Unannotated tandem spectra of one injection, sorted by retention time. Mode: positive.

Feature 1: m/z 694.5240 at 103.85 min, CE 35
Intense, above 30% of base peak | 505.432 545.424 627.451 645.501
Moderate, 10-30% | 609.478 663.507
Faint, below 10% | 277.255 351.318 353.405 521.286 523.362 527.574 529.584 547.424 569.539 612.566 644.705 662.711 675.556

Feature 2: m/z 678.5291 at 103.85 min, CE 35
Intense, above 30% of base peak | 367.264 423.294
Moderate, 10-30% | 368.410 424.252 612.426 613.651 645.238 662.623
Faint, below 10% | 344.080 365.168 369.319 425.494 505.460 537.739 567.649 587.390 627.646 631.490 634.818 635.631 649.494 661.468

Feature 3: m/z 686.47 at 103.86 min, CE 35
Intense, above 30% of base peak | 317.333 335.399 373.432 391.425 545.471 571.605 585.550 586.556 667.687
Moderate, 10-30% | 333.195 334.729 336.352 351.295 374.437 389.179 392.445 505.460 546.537 559.410 572.637 575.495 587.697 597.676 619.774 657.555 658.772 668.600 669.444

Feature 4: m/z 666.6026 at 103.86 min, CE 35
Intense, above 30% of base peak | 648.399
Moderate, 10-30% | 599.528 617.516 634.447 635.510 649.514
Faint, below 10% | 337.347 345.288 365.411 367.056 373.356 399.474 443.487 481.077 520.758 526.567 535.345 545.505 555.614 565.019 583.322 585.369 597.883 602.650 620.025 620.900 631.354 639.455

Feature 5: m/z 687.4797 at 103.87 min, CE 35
Intense, above 30% of base peak | 335.250 391.425 603.426 621.414
Moderate, 10-30% | 336.253 337.290 351.352 375.406 393.472 407.189 467.430 505.290 507.453 547.411 563.379 575.625 587.543 669.656 670.527
Faint, below 10% | 313.259 319.331 353.222 365.312 392.283 545.656 559.445 575.013 588.551

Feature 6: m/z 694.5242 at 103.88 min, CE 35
Intense, above 30% of base peak | 505.391 545.473 627.627
Moderate, 10-30% | 626.933 645.408 663.403
Faint, below 10% | 349.363 351.429 353.279 489.302 523.035 529.528 547.516 609.590 612.527 644.410 676.328

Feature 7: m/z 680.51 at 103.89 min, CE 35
Intense, above 30% of base peak | 367.352 423.339
Moderate, 10-30% | 368.341 424.487 612.586
Faint, below 10% | 295.326 371.331 499.155 507.651 522.881 593.548 595.584 613.689 627.524 631.455 635.239 644.582 645.415 649.623 661.526 662.488 663.445

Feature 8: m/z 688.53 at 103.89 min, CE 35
Intense, above 30% of base peak | 391.359 603.605 621.391
Moderate, 10-30% | 335.339 336.376 351.359 393.402 467.523 505.482 507.453 587.428 669.533
Faint, below 10% | 313.295 337.336 365.308 375.318 407.457 523.245 548.377 563.463 573.456 575.508 576.487 585.433 589.694 617.433 625.449 670.632

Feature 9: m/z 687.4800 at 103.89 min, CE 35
Intense, above 30% of base peak | 335.263 391.428 621.447
Moderate, 10-30% | 313.363 336.211 337.257 351.284 393.392 407.348 467.528 505.422 507.406 545.517 561.517 575.459 587.569 603.200 669.609 670.624
Faint, below 10% | 267.322 319.716 353.388 375.435 392.464 523.005 585.322 588.598 617.408

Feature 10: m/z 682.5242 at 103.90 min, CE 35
Intense, above 30% of base peak | 317.357 333.193 389.422 630.458 633.611 649.430 664.831 665.538 666.263
Moderate, 10-30% | 331.251 334.864 349.238 373.147 387.358 388.234 426.454 430.332 502.335 543.595 557.716 564.087 583.638 597.308 616.563 621.604 634.627 647.586 648.468

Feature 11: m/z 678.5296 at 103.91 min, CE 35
Intense, above 30% of base peak | 611.605
Moderate, 10-30% | 367.337 423.338 593.660 629.343
Faint, below 10% | 365.403 537.235 625.469 633.299 643.574 647.076 660.525 661.482

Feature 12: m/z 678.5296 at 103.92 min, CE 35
Intense, above 30% of base peak | 367.275 423.406
Moderate, 10-30% | 368.260 424.479 612.580 627.478 661.659 662.572
Faint, below 10% | 333.060 338.026 349.341 369.291 370.111 425.375 503.467 507.762 533.621 552.465 594.608 595.716 613.646 625.894 631.667 635.541 644.574 645.486 648.650 663.429

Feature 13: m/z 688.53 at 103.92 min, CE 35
Intense, above 30% of base peak | 335.346 391.265 603.462 621.395
Moderate, 10-30% | 337.404 351.291 392.282 393.392 407.311 467.459 505.448 507.389 575.516 669.548 670.500
Faint, below 10% | 313.350 317.329 336.308 352.298 373.350 375.162 408.327 545.585 563.249 585.528 587.472 588.564 639.586

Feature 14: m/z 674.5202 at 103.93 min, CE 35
Intense, above 30% of base peak | 621.290
Moderate, 10-30% | 402.745 505.703 507.324 531.629 625.067 625.785 638.885 656.549
Faint, below 10% | 229.287 452.049 455.211 459.661 466.506 519.671 533.240 545.334 585.460 587.202 597.316 603.370 606.946 607.591 639.730 643.486 653.984

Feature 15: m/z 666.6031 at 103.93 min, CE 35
Intense, above 30% of base peak | 393.656 489.746 530.276 546.331 577.139 585.508 598.590 617.636 625.470 633.232 648.259 649.414
Moderate, 10-30% | 283.714 315.354 367.790 475.712 506.222 557.534 565.492 592.247 599.366 600.201 603.480 613.717 620.358 630.550
Faint, below 10% | 414.799 560.568

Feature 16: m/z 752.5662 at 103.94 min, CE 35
Intense, above 30% of base peak | 253.250 277.167 333.290 335.206 351.358 382.297 734.452
Moderate, 10-30% | 238.950 266.328 293.714 353.345 366.142 384.266 447.326 491.685 504.536 522.601 533.717 542.294 551.665 575.275 587.480 591.400 603.676 652.455 703.748 721.573 735.120

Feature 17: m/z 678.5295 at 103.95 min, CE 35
Intense, above 30% of base peak | 367.250 611.532
Moderate, 10-30% | 423.273 593.551 629.604
Faint, below 10% | 407.478 525.445 531.425 555.700 625.768 628.906 635.746 643.472 647.483 660.073 660.764

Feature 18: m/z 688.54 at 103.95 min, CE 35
Intense, above 30% of base peak | 335.258 621.420
Moderate, 10-30% | 313.303 336.360 351.291 391.353 467.352 505.374 507.401 575.581 603.431 669.565 670.576
Faint, below 10% | 317.192 337.248 375.394 392.465 393.298 407.331 408.273 547.670 559.734 563.198 573.367 585.528 587.536 617.473 639.239

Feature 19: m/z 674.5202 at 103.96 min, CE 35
Intense, above 30% of base peak | 621.338
Moderate, 10-30% | 507.463 607.468 656.464
Faint, below 10% | 270.992 326.346 339.226 343.337 359.192 391.262 455.734 465.508 466.436 505.321 508.439 522.448 547.162 589.734 598.064 611.142 624.981 629.880 637.653 638.299 639.657 642.692 655.536 657.539

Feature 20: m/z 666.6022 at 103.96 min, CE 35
Intense, above 30% of base peak | 309.218 551.511 570.787 571.792 599.474 602.291 604.635 608.900 617.513 648.590
Moderate, 10-30% | 311.319 313.351 315.362 317.238 353.089 358.693 364.373 365.256 385.124 411.356 484.069 497.747 515.582 536.815 581.039 584.771 603.444 636.654

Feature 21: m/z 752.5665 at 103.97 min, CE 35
Intense, above 30% of base peak | 253.254 333.363 335.315 353.316 685.462 703.359 734.559
Moderate, 10-30% | 229.074 266.245 332.762 351.293 382.467 383.353 455.364 473.216 505.126 509.594 545.557 569.654 573.688 585.702 587.466 603.320 605.637 661.276 667.454 694.757 709.405

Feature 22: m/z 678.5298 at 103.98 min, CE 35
Intense, above 30% of base peak | 367.263 423.309 611.492
Moderate, 10-30% | 593.555 660.671 661.534
Faint, below 10% | 365.301 418.328 507.549 511.231 529.387 557.556 565.313 589.476 621.715 625.675 628.637 629.544 643.422 647.402 659.816

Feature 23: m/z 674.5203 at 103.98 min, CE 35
Intense, above 30% of base peak | 563.302 607.398 621.390 625.317 656.395
Moderate, 10-30% | 383.167 456.208 468.918 639.471 643.349
Faint, below 10% | 278.872 313.171 330.368 333.064 422.999 449.721 485.523 505.365 506.351 516.262 518.606 523.124 562.530 596.890 630.378 655.624 657.336 657.990

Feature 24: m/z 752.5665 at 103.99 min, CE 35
Intense, above 30% of base peak | 253.237 285.342 333.270 334.364 351.311 382.355 397.082 431.316 504.558 571.902 679.571 695.681 717.335
Moderate, 10-30% | 238.951 254.214 277.220 353.346 468.289 505.499 506.511 510.443 604.170 637.586 640.613 685.613 693.478 703.739 704.385

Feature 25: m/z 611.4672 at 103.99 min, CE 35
Intense, above 30% of base peak | 519.572 593.631
Moderate, 10-30% | 501.573 537.477 575.733
Faint, below 10% | 325.006 335.210 353.143 356.141 393.435 405.360 421.373 433.322 445.257 449.464 477.555 485.305 487.469 491.520 495.356 523.418 527.447 553.596 555.633 557.653 561.057 561.703 592.285

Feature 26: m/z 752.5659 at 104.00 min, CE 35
Intense, above 30% of base peak | 284.273 333.404 335.371
Moderate, 10-30% | 253.077 275.317 315.243 351.127 382.325 384.383 433.402 632.770 657.924 684.716 703.695 722.206 734.723
Faint, below 10% | 229.057 257.161 269.084 277.315 353.397 451.450 489.558 527.360 572.753 584.385 591.369 711.247

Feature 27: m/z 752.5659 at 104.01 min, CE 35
Intense, above 30% of base peak | 253.181 254.257 284.086 333.319 334.177 336.333 382.376 384.459 418.481 474.437 497.509 513.403 523.559 576.535 588.472 600.744 679.326 679.992 686.592 695.533 704.554 722.339 735.654
Moderate, 10-30% | 353.209 481.286 528.028 648.570 693.433

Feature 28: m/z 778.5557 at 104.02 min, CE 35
Intense, above 30% of base peak | 408.160 466.687 629.633 647.492 689.713 716.594 719.678 729.399 742.657 759.619 760.466
Moderate, 10-30% | 344.825 426.451 433.529 503.248 504.247 543.747 549.049 606.214 611.419 613.690 643.377 697.597 699.727 711.181 720.643 724.254 744.501

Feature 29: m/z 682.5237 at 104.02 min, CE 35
Intense, above 30% of base peak | 317.347 665.052 665.657 666.538
Moderate, 10-30% | 333.297 349.365 351.391 373.350 389.400 425.463 430.479 493.458 555.272 557.319 559.349 585.717 597.709 598.384 602.481 613.495 615.801 630.427 647.476 648.627 655.580
Faint, below 10% | 387.398 399.368 584.454

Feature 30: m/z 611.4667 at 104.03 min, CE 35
Intense, above 30% of base peak | 519.487 593.542
Moderate, 10-30% | 501.434 537.649 575.564
Faint, below 10% | 339.354 353.354 355.105 367.321 379.308 391.353 393.419 417.407 421.428 431.475 435.446 439.433 449.488 477.370 499.446 509.353 513.558 523.462 541.604 555.758 557.436 565.456 576.371

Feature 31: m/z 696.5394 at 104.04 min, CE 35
Intense, above 30% of base peak | 546.448 547.475 611.536 628.469 629.486 647.521
Moderate, 10-30% | 351.334 353.338 491.471 507.510 529.433 531.402 646.525 664.416
Faint, below 10% | 277.246 335.358 489.431 501.572 505.224 506.367 517.430 519.564 537.479 545.420 571.545 610.868 665.418 678.382

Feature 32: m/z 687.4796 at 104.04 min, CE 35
Intense, above 30% of base peak | 335.231 351.337 391.410 392.347 575.498
Moderate, 10-30% | 317.176 318.316 336.317 374.779 375.410 389.340 393.309 407.388 546.496 547.502 557.517 559.447 573.621 586.545 587.714 603.417 619.465 620.440 668.816 669.519 670.439
Faint, below 10% | 576.840 590.325

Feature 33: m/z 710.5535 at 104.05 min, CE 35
Intense, above 30% of base peak | 611.597 628.617 629.550 643.561
Moderate, 10-30% | 335.347 353.395 529.535 531.527 545.544 546.704 547.449 625.533 646.688 647.536 661.168 692.468
Faint, below 10% | 381.370 503.830 505.372 506.274 507.469 517.302 537.623 543.423 661.835 664.378 665.327 674.585

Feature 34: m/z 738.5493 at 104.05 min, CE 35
Intense, above 30% of base peak | 680.647
Moderate, 10-30% | 253.217 293.268 369.399 426.012 549.633 573.703 602.981 646.152 671.415 720.607
Faint, below 10% | 350.289 380.422 439.086 465.375 543.652 564.612 570.661 592.540 606.384 609.269 611.195 642.462 657.229 685.618 689.016 689.616 721.964

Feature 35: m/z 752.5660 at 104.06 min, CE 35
Intense, above 30% of base peak | 213.183 275.124 333.354 335.414 336.385 352.315 353.271 385.070 570.994 610.848 679.574 689.474 695.689 704.632 709.573 717.628 735.371
Moderate, 10-30% | 351.157 471.426 500.395 585.474 588.666 603.569 604.547 628.640 686.550 703.911 722.722

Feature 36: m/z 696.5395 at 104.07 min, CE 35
Intense, above 30% of base peak | 611.664 629.503 647.453
Moderate, 10-30% | 335.383 353.279 491.417 507.493 529.584 531.357 546.390 547.446 628.482 646.618
Faint, below 10% | 253.182 277.331 279.256 351.283 369.333 505.655 506.452 515.541 517.549 545.485 571.583 610.927 664.630 665.340 678.311

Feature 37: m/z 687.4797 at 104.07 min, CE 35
Intense, above 30% of base peak | 335.232 351.238 375.322 391.389 575.570 587.536 668.917 669.662
Moderate, 10-30% | 317.220 336.217 374.225 390.366 392.402 407.312 547.430 559.537 560.574 572.469 573.501 577.225 586.631 588.689 599.304 620.091
Faint, below 10% | 319.298 389.238 638.236 670.474

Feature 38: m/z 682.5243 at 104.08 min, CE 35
Intense, above 30% of base peak | 368.291 369.342 425.446 547.548 629.526 633.154 646.593 647.521 663.638 664.669 665.595
Moderate, 10-30% | 295.211 312.791 316.912 333.285 353.173 367.420 373.261 389.410 424.249 426.317 430.456 507.401 529.522 533.504 613.474 615.128 619.352

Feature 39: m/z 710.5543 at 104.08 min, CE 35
Intense, above 30% of base peak | 546.445 547.480 611.643 628.805 629.661 643.657 647.535
Moderate, 10-30% | 335.332 351.382 491.472 505.319 507.521 529.498 543.483 545.136 642.948 646.422 660.821 661.511 664.488 692.446
Faint, below 10% | 369.684 517.558 531.222 625.449 627.656 679.246 691.680

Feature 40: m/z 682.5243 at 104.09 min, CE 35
Intense, above 30% of base peak | 665.456 666.625
Moderate, 10-30% | 365.329 373.402 426.334 630.487 647.414 655.618
Faint, below 10% | 285.206 296.224 317.255 333.313 369.963 371.341 388.172 389.207 493.303 508.344 511.950 532.534 547.536 548.612 597.670 615.633 627.872 628.894 633.860 644.858

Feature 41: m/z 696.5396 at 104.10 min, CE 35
Intense, above 30% of base peak | 611.612 629.623
Moderate, 10-30% | 335.382 529.515 546.430 547.536 628.422 646.450 647.497
Faint, below 10% | 295.195 351.282 353.314 369.424 491.404 493.557 501.509 505.303 506.452 507.392 515.448 517.486 531.541 545.480 571.532 610.271 664.423 665.270 678.642

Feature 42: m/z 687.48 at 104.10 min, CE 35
Intense, above 30% of base peak | 335.354 391.300 575.435
Moderate, 10-30% | 317.330 319.263 351.304 373.250 375.392 392.406 393.322 573.607 587.592 668.957 669.717
Faint, below 10% | 318.390 336.302 337.295 374.357 407.334 409.243 505.506 546.852 547.655 557.470 586.675 619.703 629.875 658.712

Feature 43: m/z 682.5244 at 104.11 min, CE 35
Intense, above 30% of base peak | 333.127 611.479 618.427 629.564 633.132 647.430 664.852 665.571
Moderate, 10-30% | 337.393 368.260 369.408 403.180 421.263 423.077 430.375 466.498 490.867 507.364 531.423 546.920 547.670 594.461 597.610 615.525 619.558 627.603 637.485 646.463

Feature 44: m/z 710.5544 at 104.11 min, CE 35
Intense, above 30% of base peak | 547.503 629.585 643.615
Moderate, 10-30% | 546.473 611.677 625.549 628.367 647.068 661.528
Faint, below 10% | 277.323 283.330 295.181 351.379 353.389 419.330 421.198 506.542 507.606 529.266 531.619 543.316 545.566 571.582 601.472 647.776 660.887 665.573 692.463

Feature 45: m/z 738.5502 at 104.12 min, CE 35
Intense, above 30% of base peak | 443.134 565.627 680.603 706.032 720.490
Moderate, 10-30% | 283.325 288.988 327.403 333.391 432.003 477.828 519.428 586.315 625.445 628.602 634.146 638.825 671.263 676.639 681.430 709.266
Faint, below 10% | 352.034 356.387 456.688 485.525 490.830 598.589 702.941

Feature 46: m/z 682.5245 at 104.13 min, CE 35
Intense, above 30% of base peak | 369.259 629.676 647.418 665.305
Moderate, 10-30% | 333.291 335.388 349.370 353.294 365.053 368.217 370.447 424.493 425.478 471.412 507.536 509.508 529.728 547.295 570.558 595.436 597.538 611.515 615.197 619.562 628.807 632.596 633.302 644.271

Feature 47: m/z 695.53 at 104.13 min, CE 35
Intense, above 30% of base peak | 545.452 546.394 627.476 628.557 645.453 663.399
Moderate, 10-30% | 505.361 506.401 609.609 646.573 664.408
Faint, below 10% | 257.230 295.245 319.259 349.281 351.412 352.393 367.376 383.319 528.004 529.558 531.480 547.409 553.374 591.675 610.552 676.526 677.410

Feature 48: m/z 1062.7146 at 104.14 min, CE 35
Intense, above 30% of base peak | 1045.456
Moderate, 10-30% | 763.386
Faint, below 10% | 371.184 415.083 437.407 459.213 525.119 565.557 569.547 612.987 631.163 657.204 675.564 685.056 719.169 751.403 795.076 912.969 939.229 957.438 964.566 988.272 1001.528

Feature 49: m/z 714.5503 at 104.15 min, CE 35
Intense, above 30% of base peak | 493.552 533.521 629.536 647.570 665.479
Moderate, 10-30% | 339.411 531.546 615.318 683.465
Faint, below 10% | 276.306 281.208 365.216 509.523 514.529 529.617 532.891 537.477 546.359 547.639 588.880 611.749 628.312 643.433 646.458 656.018 681.505 694.936 695.928

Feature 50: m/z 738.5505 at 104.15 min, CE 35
Intense, above 30% of base peak | 680.632 720.561
Moderate, 10-30% | 334.895 547.470 631.526 678.556 681.775 689.511 702.693
Faint, below 10% | 309.302 352.326 354.310 373.435 512.902 550.891 565.362 588.721 629.680 638.320 657.354 664.396 672.109 674.509 676.200 684.686 696.912 707.449 710.240

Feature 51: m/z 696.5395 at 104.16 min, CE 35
Intense, above 30% of base peak | 548.425 612.600 629.839 630.670 648.371
Moderate, 10-30% | 253.215 335.415 352.200 353.273 507.075 520.439 529.509 530.489 531.372 547.421 572.021 611.485 647.159
Faint, below 10% | 279.154 351.244 354.398 503.898 508.130 532.694 545.708 565.397 572.680 594.096

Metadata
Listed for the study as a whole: food metagenome, blank sample
Mass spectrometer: LTQ-FT (Thermo Fisher Scientific)
Sample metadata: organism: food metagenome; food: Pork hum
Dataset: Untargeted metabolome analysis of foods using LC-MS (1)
